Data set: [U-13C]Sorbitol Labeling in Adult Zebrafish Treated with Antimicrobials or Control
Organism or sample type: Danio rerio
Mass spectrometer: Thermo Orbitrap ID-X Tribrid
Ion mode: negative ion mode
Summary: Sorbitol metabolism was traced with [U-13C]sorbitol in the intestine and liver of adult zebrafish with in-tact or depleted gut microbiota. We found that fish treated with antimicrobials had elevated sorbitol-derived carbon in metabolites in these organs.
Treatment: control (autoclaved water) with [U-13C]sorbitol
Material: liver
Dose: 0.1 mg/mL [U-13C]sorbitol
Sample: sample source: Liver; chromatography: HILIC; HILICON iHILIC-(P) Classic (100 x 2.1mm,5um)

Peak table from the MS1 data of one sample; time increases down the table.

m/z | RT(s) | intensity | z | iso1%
464.789 | 808 | 2.4e4 | - | -
352.945 | 808 | 1.8e4 | - | -
142.976 | 808 | 8.7e3 | - | -
352.925 | 808 | 7.5e3 | - | -
76.979 | 808 | 5.4e3 | - | -
602.798 | 808 | 3.8e3 | - | -
68.996 | 808 | 1.4e4 | - | -
173.423 | 808 | 1.0e4 | - | -
158.971 | 808 | 5.5e3 | - | -
490.869 | 808 | 4.5e3 | - | -
372.891 | 808 | 3.4e3 | - | -
129.019 | 808 | 2.7e3 | - | -
88.988 | 809 | 2.2e4 | - | -
68.996 | 809 | 1.0e4 | - | -
88.040 | 809 | 6.5e3 | - | -
258.945 | 809 | 3.5e3 | - | -
256.947 | 809 | 2.1e4 | - | -
156.999 | 809 | 1.1e4 | - | -
174.999 | 809 | 8.1e3 | - | -
174.932 | 809 | 6.6e3 | - | -
174.859 | 809 | 5.9e3 | - | -
256.237 | 809 | 2.7e3 | - | -
78.959 | 810 | 3.0e4 | - | -
156.951 | 810 | 1.6e4 | - | -
232.895 | 810 | 1.1e4 | - | -
157.950 | 810 | 5.3e3 | - | -
156.954 | 810 | 5.1e3 | - | -
486.844 | 810 | 4.6e3 | - | -
174.928 | 810 | 4.2e3 | - | -
157.035 | 810 | 3.5e3 | - | -
102.056 | 810 | 3.2e3 | - | -
348.836 | 810 | 2.5e4 | - | -
386.792 | 810 | 8.4e3 | - | -
157.002 | 810 | 6.7e3 | - | -
156.979 | 810 | 4.7e3 | - | -
128.036 | 810 | 3.6e3 | - | -
330.870 | 811 | 1.0e4 | - | -
157.124 | 811 | 4.6e3 | - | -
138.970 | 811 | 3.4e3 | - | -
88.988 | 811 | 1.4e4 | - | -
